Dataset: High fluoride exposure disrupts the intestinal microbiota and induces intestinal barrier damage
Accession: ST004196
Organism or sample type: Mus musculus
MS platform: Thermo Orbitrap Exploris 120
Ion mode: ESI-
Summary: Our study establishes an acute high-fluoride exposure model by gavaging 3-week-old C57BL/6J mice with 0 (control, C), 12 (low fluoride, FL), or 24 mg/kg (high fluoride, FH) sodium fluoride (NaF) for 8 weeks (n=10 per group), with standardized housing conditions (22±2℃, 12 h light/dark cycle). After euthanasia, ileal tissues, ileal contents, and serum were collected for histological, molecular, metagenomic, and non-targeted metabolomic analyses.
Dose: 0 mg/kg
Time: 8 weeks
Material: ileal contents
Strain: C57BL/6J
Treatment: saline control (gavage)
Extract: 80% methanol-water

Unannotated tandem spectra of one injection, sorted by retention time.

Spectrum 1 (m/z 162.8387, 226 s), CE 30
(162.839,100)
(91.055,36)
(119.050,2)
(135.008,1)
(59.014,1)
(73.029,1)
(79.957,1)
(54.912,1)

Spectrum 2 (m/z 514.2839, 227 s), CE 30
(514.281,100)
(513.271,3)
(514.080,1)
(514.484,1)

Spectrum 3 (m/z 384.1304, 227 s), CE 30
(258.168,100)
(257.165,34)
(384.131,34)
(124.077,25)
(80.965,16)
(124.007,14)
(125.080,10)
(286.043,9)
(79.957,9)
(134.097,3)
(259.051,2)
(260.055,2)
(135.101,1)
(122.061,1)

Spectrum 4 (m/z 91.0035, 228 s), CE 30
(44.998,100)

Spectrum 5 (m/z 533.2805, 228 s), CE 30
(533.281,100)
(187.007,1)

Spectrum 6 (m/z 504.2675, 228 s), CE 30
(504.271,100)
(56.031,3)
(55.920,1)
(342.138,1)

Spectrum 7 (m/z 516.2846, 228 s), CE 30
(516.283,100)
(515.286,41)
(516.487,1)
(516.080,1)
(516.122,1)

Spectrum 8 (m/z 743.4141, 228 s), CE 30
(500.268,100)
(501.271,7)
(500.170,2)
(676.343,1)
(530.268,1)
(80.965,1)

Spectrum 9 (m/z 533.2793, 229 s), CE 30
(533.281,100)
(532.280,36)
(533.494,1)
(533.068,1)

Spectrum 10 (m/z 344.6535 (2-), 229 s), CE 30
(515.287,100)
(75.009,44)
(615.302,40)
(516.285,35)
(514.283,32)
(85.029,32)
(113.024,23)
(616.300,13)
(124.007,11)
(344.654,8)
(543.280,7)
(517.287,7)
(614.304,5)
(86.033,4)

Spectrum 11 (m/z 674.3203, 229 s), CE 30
(674.320,100)
(74.926,4)
(639.148,1)
(498.285,1)

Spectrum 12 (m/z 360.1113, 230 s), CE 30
(360.107,100)
(124.007,24)
(194.053,6)
(193.051,3)
(80.965,1)
(176.042,1)
(203.081,1)
(175.039,1)
(273.151,1)
(280.090,1)
(79.957,1)
(236.999,1)
(334.817,1)
(261.778,1)

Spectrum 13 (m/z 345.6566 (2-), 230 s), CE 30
(345.655,100)
(515.287,95)
(75.009,42)
(615.302,36)
(516.285,34)
(514.283,33)
(85.029,30)
(113.024,23)
(616.302,15)
(124.007,11)
(517.288,6)
(543.283,5)
(614.297,5)
(497.277,5)

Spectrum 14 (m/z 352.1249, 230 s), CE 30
(352.125,100)
(124.007,5)
(270.113,2)
(80.965,1)

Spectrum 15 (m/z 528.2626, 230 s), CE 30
(528.262,100)
(124.007,1)

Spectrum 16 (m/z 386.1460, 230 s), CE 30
(260.184,100)
(386.148,37)
(259.181,27)
(80.965,13)
(134.097,8)
(135.101,6)
(124.007,5)
(258.169,4)
(124.077,2)
(304.173,1)

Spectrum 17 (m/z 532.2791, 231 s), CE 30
(532.278,100)
(59.032,1)

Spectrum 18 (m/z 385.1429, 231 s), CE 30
(260.184,100)
(259.181,27)
(80.965,13)
(134.097,8)
(135.101,6)
(124.007,5)
(258.168,3)
(385.143,3)
(124.077,2)
(322.116,1)
(261.188,1)

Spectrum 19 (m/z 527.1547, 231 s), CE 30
(527.152,100)
(440.123,77)
(360.166,66)
(447.202,43)
(351.131,29)
(193.035,23)
(326.178,18)
(350.135,14)
(466.139,10)
(349.131,10)
(80.965,9)
(113.024,9)
(120.012,8)
(155.979,7)

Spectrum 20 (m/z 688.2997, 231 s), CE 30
(512.267,100)
(688.298,65)
(513.271,5)

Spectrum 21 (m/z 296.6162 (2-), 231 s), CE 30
(296.616,100)
(80.965,6)
(512.268,5)
(96.960,4)
(496.271,3)
(79.957,2)
(513.273,2)
(216.066,1)
(511.257,1)
(497.275,1)
(514.276,1)

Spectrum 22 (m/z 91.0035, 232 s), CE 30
(44.998,100)

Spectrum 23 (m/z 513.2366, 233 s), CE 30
(57.031,100)
(56.920,57)
(337.201,55)
(113.024,23)
(57.027,14)
(175.025,12)

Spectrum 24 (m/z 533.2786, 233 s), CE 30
(533.280,100)
(532.280,44)
(533.494,1)
(533.068,1)
(533.110,1)

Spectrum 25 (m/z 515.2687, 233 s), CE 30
(515.284,100)
(514.283,46)
(515.488,1)
(515.080,1)

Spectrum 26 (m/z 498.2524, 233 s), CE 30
(498.251,100)
(55.362,4)
(434.189,1)

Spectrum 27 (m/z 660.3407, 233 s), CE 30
(660.338,100)
(660.631,1)
(660.569,1)
(660.042,1)

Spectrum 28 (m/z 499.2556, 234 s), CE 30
(499.254,100)
(498.252,26)
(499.448,1)
(499.405,1)

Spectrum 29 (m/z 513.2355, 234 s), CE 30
(57.031,100)
(56.920,77)
(337.202,67)
(113.024,29)
(57.027,14)

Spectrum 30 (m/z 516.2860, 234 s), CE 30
(516.285,100)
(57.477,17)
(57.366,3)
(296.617,1)
(96.960,1)
(124.007,1)

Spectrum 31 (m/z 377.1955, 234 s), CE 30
(377.196,100)
(124.007,35)
(334.169,9)
(333.156,8)
(125.011,5)
(297.112,4)
(349.201,3)
(80.965,2)
(271.169,2)
(121.030,2)
(79.958,2)
(126.003,1)
(289.179,1)
(332.153,1)

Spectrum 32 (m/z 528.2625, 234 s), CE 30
(528.262,100)
(124.008,1)

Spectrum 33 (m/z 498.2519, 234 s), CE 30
(96.960,100)
(125.070,53)
(79.890,28)
(80.965,27)

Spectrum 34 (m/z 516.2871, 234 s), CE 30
(516.284,100)
(515.286,10)
(516.488,1)
(516.078,1)

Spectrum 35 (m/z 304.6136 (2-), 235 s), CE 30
(304.614,100)
(96.960,7)
(512.269,7)
(80.965,3)
(513.275,2)
(120.996,1)
(139.076,1)
(79.957,1)
(124.007,1)
(220.041,1)

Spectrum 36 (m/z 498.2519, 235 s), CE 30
(464.054,100)
(96.960,90)
(80.965,80)
(125.070,70)
(124.007,45)
(161.174,40)
(79.957,39)
(343.858,39)
(341.224,35)

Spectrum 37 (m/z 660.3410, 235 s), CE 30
(570.202,100)
(568.186,20)
(514.282,18)
(571.207,18)
(554.173,16)
(171.006,12)
(152.996,11)
(195.066,10)
(616.208,10)
(80.965,9)
(235.953,7)
(644.162,6)
(555.177,5)
(515.290,5)

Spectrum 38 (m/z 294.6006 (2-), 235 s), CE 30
(96.960,100)
(492.241,89)
(493.244,28)
(494.245,10)
(294.601,3)
(98.956,3)
(79.957,2)
(296.111,2)
(80.965,1)

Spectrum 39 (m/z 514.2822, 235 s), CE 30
(514.282,100)
(514.483,1)
(514.080,1)
(514.443,1)
(514.126,1)

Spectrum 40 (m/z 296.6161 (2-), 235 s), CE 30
(296.616,100)
(96.960,5)
(496.273,3)
(80.965,2)
(512.265,2)
(495.250,1)
(98.956,1)
(493.242,1)
(497.276,1)
(494.244,1)

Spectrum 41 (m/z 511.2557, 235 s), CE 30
(511.255,100)
(56.920,2)

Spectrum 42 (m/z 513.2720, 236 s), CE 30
(513.272,100)
(57.031,4)
(56.920,3)
(189.912,1)
(124.007,1)

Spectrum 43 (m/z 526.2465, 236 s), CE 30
(526.246,100)
(124.007,3)
(152.995,2)
(350.134,2)
(193.036,1)
(508.231,1)
(113.024,1)
(80.965,1)
(482.258,1)

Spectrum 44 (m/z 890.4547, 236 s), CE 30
(514.282,100)
(515.286,6)

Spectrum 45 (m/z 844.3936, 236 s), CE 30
(514.282,100)
(515.286,6)

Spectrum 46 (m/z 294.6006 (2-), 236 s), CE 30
(96.960,100)
(296.110,84)
(493.245,73)
(296.616,67)
(494.248,36)
(492.241,17)
(98.956,12)
(495.249,7)
(80.965,6)
(79.957,5)
(510.249,3)
(496.267,3)
(97.959,2)
(98.964,2)

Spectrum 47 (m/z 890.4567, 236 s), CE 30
(514.283,100)
(515.287,6)

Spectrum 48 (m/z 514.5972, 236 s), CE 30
(514.283,100)
(514.484,1)
(514.081,1)
(514.443,1)

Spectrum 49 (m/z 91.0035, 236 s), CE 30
(44.998,100)

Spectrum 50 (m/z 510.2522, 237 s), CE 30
(510.251,100)
(56.696,4)

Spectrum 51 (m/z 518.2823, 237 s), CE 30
(518.286,100)
(517.286,31)
(518.493,1)
(518.082,1)

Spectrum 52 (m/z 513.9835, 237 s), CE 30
(57.144,100)

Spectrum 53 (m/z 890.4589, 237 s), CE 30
(514.282,100)
(515.286,7)

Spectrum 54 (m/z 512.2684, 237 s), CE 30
(512.266,100)
(56.920,4)

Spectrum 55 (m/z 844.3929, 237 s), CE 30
(514.283,100)
(515.286,97)
(516.284,8)

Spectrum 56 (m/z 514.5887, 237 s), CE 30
(514.282,100)
(514.483,1)
(514.442,1)
(514.080,1)

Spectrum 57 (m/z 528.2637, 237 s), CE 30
(528.262,100)
(528.472,1)
(528.053,1)
(528.094,1)

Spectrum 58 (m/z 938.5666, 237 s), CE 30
(514.283,100)
(515.286,8)
(423.109,3)
(516.286,1)

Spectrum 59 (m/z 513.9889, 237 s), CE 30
(514.282,100)
(514.484,1)
(514.443,1)
(514.081,1)
(514.126,1)

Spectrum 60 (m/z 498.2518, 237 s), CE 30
(498.250,100)
(80.965,2)
(124.007,1)
(57.915,1)
(420.665,1)

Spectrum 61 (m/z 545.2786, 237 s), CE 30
(545.277,100)
(528.261,3)
(96.960,2)
(79.957,1)
(80.965,1)
(512.271,1)
(278.307,1)

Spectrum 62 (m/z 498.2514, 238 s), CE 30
(498.251,100)
(55.362,4)

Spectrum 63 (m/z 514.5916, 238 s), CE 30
(514.283,100)
(514.483,1)
(514.080,1)
(514.443,1)

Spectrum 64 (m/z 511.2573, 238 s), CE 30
(511.255,100)
(56.920,6)
(56.916,1)

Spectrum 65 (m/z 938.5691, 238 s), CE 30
(514.283,100)
(423.111,10)
(515.286,9)
(516.285,2)
(423.170,1)
(424.112,1)

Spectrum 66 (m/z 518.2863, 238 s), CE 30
(518.287,100)
(517.286,44)
(518.492,1)
(518.082,1)

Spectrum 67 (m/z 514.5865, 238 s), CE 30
(514.282,100)
(514.483,1)
(514.443,1)
(514.081,1)

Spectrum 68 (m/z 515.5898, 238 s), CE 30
(515.286,100)
(514.283,2)
(515.488,1)
(515.084,1)

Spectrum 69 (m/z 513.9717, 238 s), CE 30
(57.144,100)

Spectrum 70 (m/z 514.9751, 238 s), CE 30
(514.282,100)
(515.286,26)
(514.484,1)
(514.081,1)
(514.443,1)

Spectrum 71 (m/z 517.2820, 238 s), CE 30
(57.700,100)
(57.589,33)
(57.584,8)
(227.297,7)
(227.320,6)
(240.612,5)
(254.547,5)
(158.388,5)
(62.535,5)
(253.414,5)
(87.951,5)
(91.286,4)

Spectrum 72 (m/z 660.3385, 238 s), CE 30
(660.340,100)
(484.270,1)
(642.166,1)
(568.201,1)

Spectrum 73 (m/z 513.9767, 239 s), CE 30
(57.144,100)

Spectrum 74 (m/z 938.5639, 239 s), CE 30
(514.283,100)
(423.111,31)
(515.286,9)
(243.033,5)
(424.112,3)
(423.167,1)
(516.285,1)

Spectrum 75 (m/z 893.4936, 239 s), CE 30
(514.283,100)
(515.287,62)
(378.157,35)
(516.284,7)
(334.170,6)
(124.007,6)
(379.090,4)
(253.134,2)
(379.159,2)
(376.142,1)

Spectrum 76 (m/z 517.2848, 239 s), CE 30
(517.285,100)
(516.285,38)
(517.489,1)
(517.082,1)
(517.123,1)

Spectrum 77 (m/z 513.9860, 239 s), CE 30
(514.282,100)
(514.484,1)
(514.443,1)
(514.082,1)

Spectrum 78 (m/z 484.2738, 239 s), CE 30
(484.272,100)
(484.456,1)
(484.088,1)
(484.415,1)
(484.125,1)

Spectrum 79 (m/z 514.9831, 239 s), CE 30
(514.282,100)
(515.286,18)
(514.483,1)
(514.443,1)
(514.080,1)

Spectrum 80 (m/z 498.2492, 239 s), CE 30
(498.255,100)
(406.297,1)
(80.965,1)
(124.007,1)
(404.276,1)

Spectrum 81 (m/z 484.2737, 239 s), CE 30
(484.273,100)
(53.921,22)
(53.917,3)
(80.965,2)
(96.959,1)
(263.257,1)

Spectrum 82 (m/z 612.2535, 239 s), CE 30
(514.283,100)
(515.287,8)
(96.960,5)

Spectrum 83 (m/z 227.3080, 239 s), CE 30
(188.031,100)
(79.957,46)
(80.965,10)
(181.071,8)
(96.960,6)
(188.009,4)
(189.056,3)
(131.050,3)
(185.998,3)
(183.139,3)
(199.009,2)
(148.054,2)
(209.119,2)
(183.103,2)

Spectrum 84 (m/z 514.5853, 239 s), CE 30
(514.282,100)
(514.483,1)
(514.081,1)
(514.442,1)

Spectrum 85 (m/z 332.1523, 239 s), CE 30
(332.153,100)
(80.965,1)

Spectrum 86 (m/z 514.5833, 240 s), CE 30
(514.282,100)
(514.482,1)
(514.080,1)
(514.443,1)

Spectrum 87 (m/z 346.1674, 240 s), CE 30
(346.169,100)
(262.111,7)
(192.033,3)
(261.104,3)
(79.957,3)
(150.994,1)

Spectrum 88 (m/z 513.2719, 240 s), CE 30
(513.271,100)
(56.920,4)
(57.031,4)
(70.918,1)
(159.067,1)
(118.089,1)

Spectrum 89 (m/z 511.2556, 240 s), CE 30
(511.255,100)
(56.920,3)
(335.223,1)

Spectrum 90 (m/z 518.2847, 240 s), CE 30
(518.287,100)
(517.286,49)
(518.492,1)
(518.080,1)

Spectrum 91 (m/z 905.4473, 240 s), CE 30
(390.157,100)
(514.283,46)
(124.007,14)
(515.287,8)
(346.168,8)
(391.160,4)
(516.285,3)
(388.180,2)
(389.183,2)
